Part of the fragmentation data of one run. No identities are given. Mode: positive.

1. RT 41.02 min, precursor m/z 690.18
149.0235, 100;
150.0268, 10;
157.1224, 31;
159.1381, 8;
167.0340, 17;
175.1330, 76;
176.1364, 7;
233.1747, 34;
285.0093, 9;
291.2168, 7;
298.3098, 6;
299.0618, 10;
307.2631, 9;
327.2892, 17;
355.0694, 10;
359.0284, 17;
389.1603, 8;
416.1469, 8

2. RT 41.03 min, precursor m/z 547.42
115.0757, 4;
117.0914, 6;
171.1380, 76;
172.1413, 9;
175.1331, 3;
191.1428, 2;
199.1696, 3;
227.2005, 100;
228.2039, 16;
545.4473, 4

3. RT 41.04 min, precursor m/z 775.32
167.0340, 26;
175.1330, 100;
176.1365, 10;
184.0731, 8;
233.1747, 53;
234.1782, 8;
291.2161, 15;
299.0606, 9;
301.1416, 12;
307.2626, 14;
355.0704, 7;
359.0278, 16;
391.3344, 9;
409.3466, 30;
410.3505, 11;
413.2657, 7;
427.3580, 9;
737.4999, 9

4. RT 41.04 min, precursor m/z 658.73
227.2005, 100;
228.2038, 22;
233.1745, 60;
234.1782, 11;
251.1852, 8;
284.2943, 9;
285.0092, 10;
291.2166, 15;
299.0600, 10;
307.2636, 27;
309.2266, 9;
355.0691, 17;
359.0288, 19;
367.2702, 12;
461.0779, 17;
462.1891, 9;
505.3326, 9;
621.4167, 8

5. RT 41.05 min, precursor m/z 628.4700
133.0860, 6;
149.0234, 14;
157.1224, 10;
175.1330, 31;
223.0637, 16;
225.0429, 10;
227.2005, 100;
228.2039, 17;
233.1747, 11;
285.0095, 32;
286.0097, 8;
299.0616, 23;
300.0619, 6;
355.0698, 40;
356.0699, 14;
357.0681, 8;
359.0281, 18;
360.0287, 6

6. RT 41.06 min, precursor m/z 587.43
133.0860, 24;
149.0236, 14;
157.1223, 40;
159.1379, 9;
175.1329, 100;
176.1366, 10;
179.0638, 18;
199.1691, 14;
227.2005, 83;
228.2038, 65;
229.2068, 8;
233.1746, 38;
264.0657, 10;
283.2630, 11;
304.0966, 8;
362.1394, 10;
413.2638, 11;
489.1658, 11

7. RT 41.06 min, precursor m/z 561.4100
117.0914, 100;
133.0862, 20;
149.0233, 25;
150.0268, 8;
153.0407, 43;
157.1224, 31;
171.0994, 13;
172.0937, 7;
173.0598, 8;
173.0786, 15;
175.0760, 12;
175.1330, 61;
176.1366, 6;
227.2008, 6;
233.1749, 22;
301.1413, 12;
411.3625, 8;
413.2668, 38

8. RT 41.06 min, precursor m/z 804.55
171.0053, 4;
175.1329, 7;
189.0158, 6;
227.2006, 10;
233.1745, 3;
299.0614, 2;
301.1408, 35;
302.1440, 8;
307.2633, 2;
359.0277, 3;
413.2660, 100;
414.2693, 34;
415.2712, 5

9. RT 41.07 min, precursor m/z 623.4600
227.2004, 16;
233.1746, 100;
234.1780, 13;
251.1849, 9;
255.2314, 13;
264.0652, 12;
291.2167, 27;
299.0613, 11;
304.0959, 11;
307.2626, 18;
309.2278, 9;
311.2930, 10;
349.2579, 9;
355.0692, 11;
359.0281, 17;
362.1388, 18;
367.2672, 9;
621.4181, 18

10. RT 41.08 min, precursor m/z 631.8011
133.0860, 17;
149.0234, 30;
157.1224, 34;
159.1380, 9;
175.1329, 100;
176.1362, 10;
227.2005, 32;
228.2041, 17;
233.1746, 43;
285.0092, 20;
287.0068, 13;
299.0616, 15;
301.0589, 10;
355.0696, 18;
356.0702, 12;
357.0676, 18;
359.0276, 15;
361.0260, 10

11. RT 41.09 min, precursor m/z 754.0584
233.1746, 100;
234.1783, 13;
251.1847, 10;
291.2162, 25;
299.0612, 11;
301.1403, 9;
307.2627, 22;
309.2266, 9;
339.2858, 15;
349.2588, 11;
355.0686, 13;
359.0279, 24;
360.0274, 7;
367.2691, 10;
407.2980, 7;
413.2661, 33;
487.2140, 9;
679.4609, 8

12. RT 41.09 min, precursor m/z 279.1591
57.0708, 13;
71.0863, 4;
81.0705, 2;
90.9483, 3;
95.0861, 2;
118.9429, 27;
136.9533, 16;
149.0234, 100;
150.0266, 10;
160.9895, 23;
177.0049, 2;
179.0001, 47;
180.0024, 3

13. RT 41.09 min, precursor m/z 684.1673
149.0234, 44;
157.1223, 34;
175.1330, 78;
199.1693, 59;
227.2006, 32;
233.1746, 26;
275.0483, 25;
279.1223, 18;
299.0615, 16;
311.2940, 78;
312.2976, 82;
339.2871, 20;
353.3025, 100;
354.3057, 27;
355.0699, 15;
359.0280, 47;
360.0287, 18;
638.4555, 15

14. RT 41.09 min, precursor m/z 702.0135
227.2005, 51;
228.2041, 12;
233.1746, 39;
285.0092, 10;
291.2162, 9;
299.0617, 12;
307.2630, 16;
310.3103, 100;
311.2950, 40;
311.3147, 10;
312.2969, 64;
313.3008, 19;
328.1807, 7;
329.1781, 12;
355.0695, 17;
359.0279, 19;
363.9406, 28;
413.2673, 7

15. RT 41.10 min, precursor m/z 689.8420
149.0234, 99;
150.0268, 11;
157.1224, 39;
159.1380, 9;
167.0341, 17;
175.1329, 100;
176.1363, 9;
233.1747, 47;
285.0094, 11;
291.2164, 9;
298.3104, 11;
299.0617, 14;
307.2629, 12;
355.0704, 13;
359.0282, 21;
360.0293, 7;
389.1613, 7;
416.1448, 7

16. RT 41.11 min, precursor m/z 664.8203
149.0233, 26;
157.1224, 39;
159.1379, 10;
167.0556, 9;
171.1380, 14;
175.1330, 100;
185.1536, 30;
199.1693, 56;
213.1850, 17;
227.2005, 54;
233.1745, 39;
241.2162, 13;
285.0094, 17;
299.0616, 15;
307.2628, 16;
355.0695, 16;
359.0282, 55;
401.2116, 12

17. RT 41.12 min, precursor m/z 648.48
185.1535, 26;
213.1848, 16;
227.2005, 77;
233.1746, 100;
234.1778, 18;
264.0650, 16;
283.2625, 22;
285.0096, 31;
291.2179, 17;
299.0608, 15;
304.0962, 13;
307.2629, 38;
355.0693, 64;
356.0711, 24;
359.0276, 38;
360.0293, 15;
362.1383, 22;
367.2695, 14

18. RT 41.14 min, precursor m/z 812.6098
57.0707, 3;
59.0500, 9;
71.0863, 3;
81.0705, 2;
87.0448, 2;
89.0604, 4;
95.0860, 4;
199.1693, 100;
200.1727, 12;
227.2005, 97;
228.2040, 16

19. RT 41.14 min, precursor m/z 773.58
173.1168, 5;
175.1328, 100;
176.1364, 9;
233.1745, 53;
234.1777, 7;
291.2154, 11;
299.0601, 5;
307.2618, 12;
309.2265, 5;
318.1264, 6;
320.1419, 8;
329.1758, 5;
341.1767, 6;
359.0275, 12;
383.2010, 5;
413.2675, 7;
621.4170, 5;
737.5016, 6

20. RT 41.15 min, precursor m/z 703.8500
149.0234, 100;
150.0267, 17;
157.1223, 31;
167.0339, 14;
175.1329, 80;
227.2004, 65;
233.1744, 37;
285.0091, 18;
293.8985, 13;
299.0616, 20;
307.2631, 18;
310.3104, 41;
311.3152, 39;
329.1777, 14;
355.0690, 23;
359.0281, 35;
363.9401, 58;
413.2657, 17

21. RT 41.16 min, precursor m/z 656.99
227.2005, 61;
228.2038, 9;
233.1745, 20;
234.1779, 3;
251.1849, 3;
285.0105, 3;
291.2161, 4;
299.0617, 3;
307.2636, 5;
311.2942, 100;
312.2975, 42;
313.3013, 6;
339.2867, 3;
355.0692, 4;
359.0281, 5;
367.2682, 3;
413.2642, 3;
563.3787, 3

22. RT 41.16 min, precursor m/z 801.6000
167.0339, 38;
168.0372, 9;
171.0051, 3;
189.0159, 5;
301.1406, 28;
413.2658, 100

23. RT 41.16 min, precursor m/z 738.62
157.1224, 13;
159.1380, 4;
167.0339, 100;
168.0372, 9;
171.1380, 4;
174.9922, 5;
175.1329, 38;
176.1362, 4;
176.9890, 5;
227.2005, 8;
233.1747, 18;
279.1584, 4;
291.2165, 4;
299.0615, 4;
307.2632, 5;
355.0701, 4;
359.0284, 8;
413.2662, 11

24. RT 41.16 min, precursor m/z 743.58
157.1223, 8;
167.0340, 3;
171.0053, 4;
175.1329, 20;
189.0160, 4;
227.2004, 8;
233.1746, 9;
285.0090, 3;
299.0618, 4;
301.1407, 26;
302.1443, 5;
311.2941, 11;
312.2976, 3;
353.3032, 6;
359.0278, 5;
413.2660, 100;
414.2693, 30;
415.2725, 4

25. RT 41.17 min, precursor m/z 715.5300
149.0234, 45;
150.0268, 4;
157.1224, 15;
167.0340, 6;
175.1330, 41;
176.1362, 4;
227.2005, 100;
228.2038, 12;
233.1746, 19;
291.2141, 4;
307.2630, 6;
310.3100, 6;
323.1682, 4;
342.1965, 4;
343.1936, 4;
355.0691, 4;
359.0283, 8;
465.2431, 4

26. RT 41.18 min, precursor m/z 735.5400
233.1745, 100;
234.1774, 14;
250.9998, 55;
251.1846, 11;
252.9969, 32;
285.0105, 13;
291.2156, 23;
299.0613, 12;
307.2630, 22;
309.2249, 12;
311.2942, 10;
327.0088, 10;
329.0044, 15;
355.0695, 22;
359.0277, 28;
363.9409, 11;
367.2695, 12;
413.2662, 16

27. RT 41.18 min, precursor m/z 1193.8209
149.0233, 62;
150.0266, 19;
151.0281, 4;
167.0339, 7;
168.0372, 2;
171.0052, 9;
189.0158, 12;
301.1406, 43;
302.1441, 6;
413.2658, 100;
414.2692, 24;
415.2719, 3

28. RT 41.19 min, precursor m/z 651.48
149.0234, 98;
157.1224, 44;
167.0340, 11;
169.0260, 11;
171.1380, 53;
175.1329, 100;
176.1362, 12;
199.1691, 15;
211.9761, 14;
227.2004, 88;
233.1745, 45;
236.8778, 18;
252.8723, 22;
254.8886, 25;
307.2629, 13;
359.0275, 17;
382.8784, 17;
383.8857, 77

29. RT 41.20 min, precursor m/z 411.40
95.0861, 2;
109.1016, 3;
113.0601, 3;
123.1169, 3;
149.0234, 100;
149.1324, 2;
150.0267, 49;
151.0282, 7;
163.1483, 4;
167.0340, 8;
168.0373, 5;
171.0054, 10;
189.0160, 13;
191.1798, 3;
229.0083, 4;
231.2102, 4;
301.1407, 36;
303.2671, 3

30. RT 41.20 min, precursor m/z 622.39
149.0234, 26;
165.9712, 17;
175.1328, 36;
193.9660, 79;
211.9765, 100;
226.0072, 21;
242.0022, 44;
244.0179, 16;
262.1013, 20;
269.9970, 26;
285.9917, 29;
288.0082, 16;
288.0800, 21;
305.0820, 15;
306.0904, 37;
323.0936, 49;
324.1004, 33;
338.1323, 34

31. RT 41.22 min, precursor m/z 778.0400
167.0340, 69;
175.1330, 88;
211.9765, 29;
233.1747, 46;
289.0877, 38;
307.0987, 75;
317.0106, 76;
319.0107, 42;
324.9787, 46;
329.1773, 46;
342.9897, 100;
344.9904, 32;
351.0882, 71;
419.2236, 46;
437.1039, 88;
463.2151, 40;
523.2498, 36;
679.3643, 45

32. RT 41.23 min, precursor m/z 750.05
211.9766, 21;
227.2004, 100;
233.1746, 60;
291.2161, 14;
307.2635, 11;
320.1425, 16;
322.1584, 31;
323.1644, 23;
324.1743, 34;
325.1790, 16;
337.9250, 12;
341.1755, 14;
343.1927, 30;
355.0686, 13;
359.0281, 14;
363.9403, 32;
491.2078, 22;
603.3350, 11

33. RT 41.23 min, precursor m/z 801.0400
167.0339, 100;
168.0372, 14;
353.1252, 8;
413.2657, 11;
595.2550, 3

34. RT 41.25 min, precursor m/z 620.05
149.0232, 15;
165.9711, 15;
193.9661, 89;
211.9766, 100;
226.0075, 19;
242.0022, 44;
244.0177, 16;
262.1010, 20;
269.9969, 25;
285.9914, 28;
288.0079, 15;
288.0795, 17;
305.0821, 14;
306.0902, 32;
323.0937, 42;
324.1007, 35;
338.1324, 41;
418.2164, 13

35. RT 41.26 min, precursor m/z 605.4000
149.0234, 27;
175.1330, 15;
195.0128, 6;
222.9913, 19;
227.0131, 40;
241.0018, 21;
335.1163, 40;
336.1178, 7;
353.1267, 100;
354.1302, 17;
357.0176, 15;
371.0070, 12;
371.1372, 8;
447.2417, 6;
465.2512, 9;
483.1329, 15;
577.3804, 7;
595.2579, 7

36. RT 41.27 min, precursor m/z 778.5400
167.0340, 54;
175.1330, 43;
238.9634, 25;
289.0881, 34;
307.0987, 62;
317.0105, 65;
319.0110, 30;
324.9789, 43;
329.1768, 37;
342.9899, 100;
344.9902, 34;
351.0888, 59;
419.2238, 38;
437.1041, 79;
438.1077, 23;
463.2133, 41;
523.2504, 33;
679.3669, 33

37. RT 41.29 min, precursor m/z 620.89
165.9713, 18;
193.9661, 88;
211.9766, 100;
226.0079, 20;
242.0023, 43;
244.0182, 18;
262.1012, 19;
269.9973, 26;
278.0960, 14;
285.9919, 26;
288.0086, 16;
288.0798, 22;
305.0824, 17;
306.0905, 31;
323.0936, 47;
324.1001, 31;
338.1326, 42;
351.0891, 14

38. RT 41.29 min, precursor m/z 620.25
165.9711, 16;
193.9660, 92;
211.9765, 100;
226.0078, 21;
242.0022, 48;
244.0173, 15;
262.1007, 19;
269.9964, 24;
278.0961, 12;
285.9915, 30;
288.0087, 15;
288.0797, 19;
305.0832, 16;
306.0902, 31;
323.0935, 44;
324.1003, 31;
338.1325, 40;
351.0889, 14

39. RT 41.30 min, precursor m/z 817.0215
149.0234, 30;
165.9713, 15;
193.9662, 65;
211.9767, 100;
212.9806, 13;
226.0077, 18;
242.0024, 44;
244.0182, 15;
262.1012, 14;
269.9969, 22;
285.9919, 27;
288.0083, 15;
288.0800, 19;
305.0826, 18;
306.0905, 31;
323.0938, 38;
324.1006, 29;
338.1325, 26

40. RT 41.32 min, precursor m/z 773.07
175.1329, 100;
199.1691, 29;
211.9763, 28;
227.2005, 28;
228.2039, 25;
233.1745, 45;
289.0880, 31;
307.0987, 48;
317.0106, 53;
319.0112, 30;
324.9789, 36;
342.9897, 77;
344.9905, 27;
351.0886, 47;
419.2241, 28;
437.1042, 57;
523.2509, 25;
679.3636, 26

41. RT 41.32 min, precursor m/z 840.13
117.0913, 3;
149.0234, 100;
150.0267, 4;
167.0340, 12;
171.1380, 12;
193.9662, 2;
211.9767, 4;
255.2318, 15;
256.2351, 3

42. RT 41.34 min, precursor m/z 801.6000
167.0339, 100;
168.0372, 21;
169.0386, 3;
171.0060, 2;
189.0155, 2;
301.1405, 32;
335.1199, 3;
353.1265, 13;
413.2659, 95;
475.0016, 2

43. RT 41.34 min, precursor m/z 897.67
193.9658, 4;
199.9766, 4;
211.9767, 7;
219.9655, 5;
221.9610, 100;
222.9642, 8;
233.1749, 6;
235.9770, 4;
237.9763, 4;
239.9715, 72;
240.9747, 6;
248.9477, 4;
265.9503, 6;
266.9585, 18;
282.9517, 12;
283.9606, 10;
288.0804, 5;
300.9623, 5

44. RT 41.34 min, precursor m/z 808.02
149.0233, 42;
193.9770, 23;
211.9876, 21;
306.1019, 49;
307.1008, 22;
316.0135, 61;
317.0124, 23;
319.0107, 23;
323.9822, 32;
324.1123, 27;
334.0240, 19;
341.9928, 100;
342.9924, 38;
350.0916, 40;
413.2660, 24;
414.2692, 44;
415.2723, 30;
436.1074, 31

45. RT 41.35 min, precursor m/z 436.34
133.0861, 8;
149.0234, 100;
150.0268, 10;
167.0339, 9;
227.2005, 14

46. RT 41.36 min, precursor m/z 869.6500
133.0862, 2;
149.0234, 100;
150.0267, 7;
157.1223, 5;
167.0340, 14;
175.1330, 11;
193.9662, 8;
211.9767, 20;
233.1747, 5;
255.9330, 3;
257.0035, 7;
273.9434, 4;
285.0099, 3;
299.0615, 6;
311.9013, 3;
337.8803, 3;
355.0700, 3;
355.8925, 2

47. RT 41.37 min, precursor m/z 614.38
105.0339, 100;
149.0234, 39;
196.9742, 14;
235.0267, 16;
249.0423, 15;
257.0106, 12;
263.0578, 26;
307.0998, 17;
316.0138, 15;
317.0110, 12;
319.0110, 38;
321.0063, 18;
326.9796, 16;
337.0215, 12;
341.9930, 23;
342.9912, 25;
344.9901, 34;
346.9852, 14

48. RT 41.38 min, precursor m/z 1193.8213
149.0234, 100;
150.0267, 30;
151.0282, 8;
167.0338, 10;
168.0373, 3;
171.0052, 8;
189.0158, 12;
301.1407, 38;
302.1440, 6;
413.2659, 80;
414.2691, 20

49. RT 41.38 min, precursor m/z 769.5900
199.1693, 93;
200.1726, 15;
227.2005, 100;
228.2038, 19;
342.9900, 3

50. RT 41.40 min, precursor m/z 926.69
149.0234, 100;
157.1223, 19;
175.1329, 41;
195.0840, 36;
196.0870, 10;
221.9609, 18;
233.1746, 18;
239.9714, 16;
266.1205, 11;
266.9582, 14;
294.9137, 17;
299.0613, 12;
429.2328, 67;
430.2365, 52;
431.2336, 37;
432.2371, 10;
537.3102, 51;
538.3174, 13

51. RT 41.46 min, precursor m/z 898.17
149.0234, 25;
157.1223, 5;
175.1330, 10;
181.9661, 10;
193.9658, 5;
199.9767, 7;
211.9767, 10;
219.9657, 5;
221.9610, 100;
222.9640, 10;
239.9716, 85;
240.9744, 9;
265.9503, 7;
266.9585, 22;
282.9514, 7;
283.9621, 13;
285.9495, 6;
303.9601, 5

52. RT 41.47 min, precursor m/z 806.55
171.0050, 6;
189.0159, 9;
193.9775, 5;
301.1408, 39;
302.1441, 22;
306.1020, 10;
316.0134, 13;
323.9814, 7;
324.1128, 6;
341.9926, 23;
342.9913, 6;
350.0916, 9;
368.1030, 6;
413.2661, 100;
414.2692, 94;
415.2721, 20;
436.1081, 8;
446.2216, 5

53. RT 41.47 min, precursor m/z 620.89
165.9712, 16;
193.9661, 82;
211.9765, 100;
226.0074, 19;
242.0023, 45;
244.0184, 13;
262.1010, 14;
269.9972, 29;
278.0968, 12;
285.9922, 25;
288.0082, 15;
288.0795, 20;
305.0824, 15;
306.0906, 32;
323.0935, 43;
324.1006, 35;
338.1321, 37;
418.2150, 12

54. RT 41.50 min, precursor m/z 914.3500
211.9767, 29;
221.9606, 51;
233.1748, 83;
239.9718, 33;
266.9590, 33;
288.0802, 41;
355.0697, 29;
359.0279, 32;
416.9687, 32;
425.8270, 82;
434.8501, 42;
443.8375, 29;
477.3843, 37;
481.8173, 100;
482.8184, 35;
523.3873, 31;
911.6278, 33;
912.6296, 36

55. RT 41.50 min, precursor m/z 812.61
171.1379, 75;
172.1413, 9;
175.1328, 4;
199.1692, 35;
200.1725, 4;
227.0133, 7;
227.2005, 39;
228.2039, 6;
229.0086, 42;
230.0116, 3;
255.2317, 100;
256.2350, 18;
319.0109, 6;
321.0070, 6;
344.9903, 5;
346.9862, 5;
357.0182, 6;
359.0134, 16

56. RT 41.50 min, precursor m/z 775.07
167.0339, 66;
173.1318, 6;
175.1333, 20;
193.9657, 10;
211.9764, 14;
233.1747, 10;
306.0907, 6;
329.1777, 7;
369.7998, 6;
381.1115, 6;
383.8326, 8;
401.8428, 7;
427.8211, 7;
445.8311, 16;
489.8213, 30;
490.8257, 12;
591.8339, 6;
773.5383, 100

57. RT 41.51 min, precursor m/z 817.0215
149.0234, 44;
165.9712, 17;
193.9662, 76;
211.9767, 100;
226.0076, 20;
242.0024, 46;
244.0184, 16;
262.1013, 17;
269.9971, 23;
285.9917, 28;
288.0084, 14;
288.0801, 17;
305.0823, 16;
306.0905, 32;
323.0936, 40;
324.1006, 33;
338.1325, 32;
418.2167, 12

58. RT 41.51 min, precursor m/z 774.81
167.0339, 100;
173.1319, 13;
175.1329, 34;
193.9660, 14;
211.9765, 20;
233.1749, 12;
323.0947, 11;
329.1780, 16;
381.1142, 11;
383.8317, 13;
427.8208, 12;
445.8316, 35;
461.8284, 11;
487.8278, 11;
489.8217, 67;
490.8265, 23;
591.8315, 15;
592.8404, 12

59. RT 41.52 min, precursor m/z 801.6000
167.0339, 77;
168.0375, 15;
169.0382, 2;
189.0159, 6;
279.1580, 2;
301.1407, 28;
335.1174, 6;
353.1269, 8;
391.2820, 2;
413.2661, 100

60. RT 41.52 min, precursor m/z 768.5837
57.0344, 3;
57.0706, 5;
59.0500, 14;
71.0863, 5;
85.1019, 2;
89.0602, 3;
95.0861, 4;
117.0914, 3;
199.1693, 100;
200.1728, 14;
227.2005, 96;
228.2039, 15

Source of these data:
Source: Theonella swinhoei
Acquired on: Q Exactive
Study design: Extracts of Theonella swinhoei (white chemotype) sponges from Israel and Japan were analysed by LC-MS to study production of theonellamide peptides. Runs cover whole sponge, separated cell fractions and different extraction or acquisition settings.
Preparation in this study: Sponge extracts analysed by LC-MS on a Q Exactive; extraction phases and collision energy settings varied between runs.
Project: Theonella swinhoei (white chemotype)
